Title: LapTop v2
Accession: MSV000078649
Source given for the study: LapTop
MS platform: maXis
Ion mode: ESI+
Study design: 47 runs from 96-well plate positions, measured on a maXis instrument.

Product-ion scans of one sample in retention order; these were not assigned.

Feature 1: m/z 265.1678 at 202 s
strong (>30%): 115.0776 128.0873 143.0793 145.0981 147.0757 156.0897 173.0959 190.1051 217.1327
medium (5-30%): 102.0692 116.0855 132.0845 146.0988 147.1117 155.0958 160.0885 163.1498 188.0692 191.1484 209.1657 218.1366 249.2029

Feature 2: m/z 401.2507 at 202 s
strong (>30%): 159.1205 272.2095
medium (5-30%): 121.1346 123.0763 131.1188 131.1452 144.0867 173.1067 173.1306 174.1167 178.0919 179.1426 189.1734 191.1277 193.1593 202.1035 204.1255 217.1316 225.0922 273.2095 315.1516 330.1824

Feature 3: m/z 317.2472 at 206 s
strong (>30%): 107.0721
medium (5-30%): 53.0143 95.1074 105.0930 108.0751 108.8561 118.9368 121.0962 128.0895 131.1004 132.0858 133.0927 133.1301 145.0997 147.1198 150.0930 159.1344 165.0526 167.0736 183.1448 187.1522 209.0931

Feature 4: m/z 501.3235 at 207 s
strong (>30%): 501.3217
medium (5-30%): 107.0786 119.1136 136.1153 167.1039 168.1363 176.1273 177.0998 180.1350 181.0995 197.1467 237.1087 237.1418 243.0710 259.1498 283.2124 284.2247 307.2118 311.2216 313.2373 317.1903 499.3590

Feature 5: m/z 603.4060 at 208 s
strong (>30%): 209.0867 227.0981 245.1086 415.2402
medium (5-30%): 131.1054 140.0702 153.0515 155.0936 167.1024 175.1421 181.0779 184.1056 195.1110 228.1024 263.1816 309.2171 319.2094 323.2462 349.2682 365.2603 413.2845 600.4850

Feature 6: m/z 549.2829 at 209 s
strong (>30%): 307.2187 549.2772
medium (5-30%): 45.9445 109.1235 137.0831 141.0192 163.1157 165.1040 176.1450 181.1659 201.0998 207.1425 226.1852 283.2083 291.1947 305.1852 308.2256 365.2605 367.2852 384.2014 547.3201 547.3765

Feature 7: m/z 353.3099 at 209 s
strong (>30%): 351.2559 353.3116
medium (5-30%): 105.0986 112.8546 121.0931 130.1021 139.0706 147.0741 148.1081 159.1262 163.1500 171.1712 175.1093 197.1348 203.1169 213.1068 221.1353 262.1506 265.1439 272.0564 292.1844 335.2881

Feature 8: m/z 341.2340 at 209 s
strong (>30%): 181.0881 339.2467
medium (5-30%): 97.0828 105.0542 105.0918 111.9249 119.1133 124.0476 125.0584 130.1157 142.0539 143.1158 153.0855 169.1246 174.1108 175.9023 180.1689 182.1991 217.1582 267.2029 271.2304 323.2458

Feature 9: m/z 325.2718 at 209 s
strong (>30%): 325.2706
medium (5-30%): 75.8785 91.0760 97.0817 105.0945 128.0889 138.0641 140.0950 141.1231 142.1131 145.1282 146.1134 157.1357 165.1321 170.0932 181.0944 185.0489 221.1679 245.1665 282.2394 323.2128 323.2444

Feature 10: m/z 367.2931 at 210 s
strong (>30%): 349.2713 365.2713 367.2882
medium (5-30%): 89.0716 107.1061 111.0074 123.1049 127.0311 130.9769 145.1342 167.0826 171.1614 183.1074 195.0712 207.1457 209.1647 211.1518 249.0372 249.2107 277.2702 331.2693 350.2806

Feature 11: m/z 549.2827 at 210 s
strong (>30%): 549.2881
medium (5-30%): 123.0400 123.1084 155.1193 161.1318 163.1145 173.0969 179.1144 206.1014 230.1698 267.2192 269.2027 291.1871 293.1512 305.2193 307.2224 309.2455 323.1630 335.1847 365.2730 519.2228 547.3179

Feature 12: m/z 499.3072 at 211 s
strong (>30%): 151.0728 181.0903 499.3125
medium (5-30%): 54.9732 57.9799 121.1328 137.0889 145.0965 151.1009 177.1300 185.1250 203.1820 206.1607 250.1545 265.9432 295.2236 337.2848 445.3443 479.3782 482.3765 497.3404 497.4491

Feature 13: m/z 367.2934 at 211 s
strong (>30%): 367.2950
medium (5-30%): 64.9143 107.0788 123.1084 144.1184 159.1571 161.1333 174.1012 175.1539 181.0974 181.1563 183.1901 185.1583 190.1625 202.1854 205.1768 226.8033 231.1841 251.1850 291.2290 349.2817 365.2843

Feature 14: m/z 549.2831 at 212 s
strong (>30%): 549.2803
medium (5-30%): 155.1095 179.1073 195.1465 231.1593 247.1520 307.2222 309.2378 319.2105 337.2825 350.2825 363.2293 365.2266 365.2713 366.2816 367.2917 368.2542 368.2914 400.2940 535.4198 547.3016 547.3808

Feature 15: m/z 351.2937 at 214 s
strong (>30%): 171.1473 333.2856 349.2601
medium (5-30%): 91.0790 105.0565 114.0976 119.1230 129.1034 136.1127 141.0616 149.0935 151.1414 167.1046 167.1579 176.1164 181.0956 182.1557 211.1875 217.1125 272.1374 314.2524 335.2760

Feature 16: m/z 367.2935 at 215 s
strong (>30%): 183.1870 185.1488 251.1732 349.2644 365.2618
medium (5-30%): 109.0907 129.1004 133.0963 142.1087 156.1673 167.1065 184.1846 204.1403 205.1758 207.1145 233.1612 247.1951 249.1916 251.0526 291.2018 293.1862 294.2318

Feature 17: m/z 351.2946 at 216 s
strong (>30%): 145.1246 161.1189 251.1754 333.2276 333.2643
medium (5-30%): 115.0772 155.1128 163.1409 165.1190 171.1421 181.0956 187.1859 195.1591 203.0634 223.0394 229.1691 292.1271 332.2747 334.2334 335.2465 349.2246 349.2619

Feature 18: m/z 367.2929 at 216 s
strong (>30%): 251.1722 349.2646 365.2603
medium (5-30%): 95.1038 119.1090 125.0177 145.1270 147.1431 150.0869 159.1098 160.0932 184.1855 195.1404 205.1002 205.1733 233.1612 252.1786 263.2190 265.1872 293.1863 307.2070 309.2258

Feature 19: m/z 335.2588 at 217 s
strong (>30%): 84.0625 87.8884 91.0692 131.0840 135.1126 137.0866 140.0338 141.0924 142.1015 151.0630 157.1329 166.1247 175.1377 183.0719 221.1141 226.1298 227.1296 277.1781 287.1791 288.1842 297.1447 333.2266

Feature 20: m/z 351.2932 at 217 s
strong (>30%): 235.1381 263.2150 333.2660 349.2306
medium (5-30%): 76.0671 81.8983 108.0367 115.0763 118.0973 119.0458 119.1120 167.0882 180.8693 181.1555 187.0890 193.1237 194.0035 237.1501 251.1278 277.1499 285.2126 303.2206

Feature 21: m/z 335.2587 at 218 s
strong (>30%): 52.9764 95.0772 107.1065 121.1225 131.1166 137.0843 144.0804 155.1124 159.1101 161.0945 167.1113 175.1492 199.1418 202.1219 203.1042 211.0650 217.1316 263.1520 288.1791 315.2107 319.2448 333.2271

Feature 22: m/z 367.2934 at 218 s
strong (>30%): 205.1727 251.1737 349.2657 365.2619
medium (5-30%): 95.1063 105.0893 107.1050 112.1028 149.1197 151.0736 167.0993 195.1305 199.1968 202.1134 206.1729 233.1589 261.1494 265.1881 293.1932 309.2206 335.2434 347.2505

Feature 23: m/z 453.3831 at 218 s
strong (>30%): 451.3504
medium (5-30%): 119.1125 121.0517 135.1041 140.0760 147.1857 149.1245 165.0918 167.1129 175.1413 195.1602 225.1532 245.1616 267.2012 285.1287 335.2114 397.2583 406.3164 433.2884 433.3215 435.3524 450.3390

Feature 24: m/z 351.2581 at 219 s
strong (>30%): 235.1372 349.2573
medium (5-30%): 123.1564 130.0519 131.0766 133.1245 137.9631 147.1409 149.1037 153.0951 161.1242 164.1079 179.1306 205.1164 212.9827 215.1123 225.1371 249.1847 277.1573 279.2068 293.1840 331.2475

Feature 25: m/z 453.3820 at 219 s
strong (>30%): 451.3467
medium (5-30%): 141.1414 160.1478 165.0863 167.0865 174.1199 184.8499 207.1035 211.1050 213.0930 227.0957 245.1486 251.1384 261.2336 295.2406 337.1812 397.2325 409.3163 420.1165 435.3468 450.2995 450.3287

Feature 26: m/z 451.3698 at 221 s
strong (>30%): 121.1218 149.0859 173.1272 181.0821 183.1186 197.0946 209.1210 210.1316 211.1341 212.0906 293.2292 299.1534 309.2180 337.2242 351.2690 433.3380 434.3394 435.3481 436.3644 437.3365 448.3046 449.3287

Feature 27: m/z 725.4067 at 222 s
strong (>30%): 107.0682 121.0893 137.0818 143.1194 155.1119 161.1265 177.1247 181.0866 184.1075 189.1289 191.1179 209.1260 211.1208 213.1744 249.1961 293.2283 307.2260 351.2776 379.2841 383.2547 393.3173 710.3568

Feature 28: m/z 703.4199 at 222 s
strong (>30%): 181.0844
medium (5-30%): 137.0847 140.0746 161.1332 163.1053 167.1024 169.1139 177.1212 182.0893 201.1331 201.1671 219.1459 221.1616 229.1853 295.1594 302.1010 313.1585 335.2426 393.3148 405.2738 419.3036 435.3569

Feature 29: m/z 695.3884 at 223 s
strong (>30%): 137.0916 181.0854 193.0847 309.2321 343.1668 407.3346 692.5267
medium (5-30%): 140.0743 155.0952 175.1106 177.1252 179.0727 189.1279 199.1010 273.2001 280.2184 311.1557 367.2921 381.2426 383.2799 406.2677 437.3526

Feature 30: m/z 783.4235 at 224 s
strong (>30%): 95.1042 105.0921 119.1094 121.1364 123.0667 125.0813 133.0945 147.1491 149.1213 150.1301 151.0695 165.1209 167.1028 169.1282 173.0982 181.1398 223.1797 237.1879 365.1570 401.3099 425.2077 440.2244
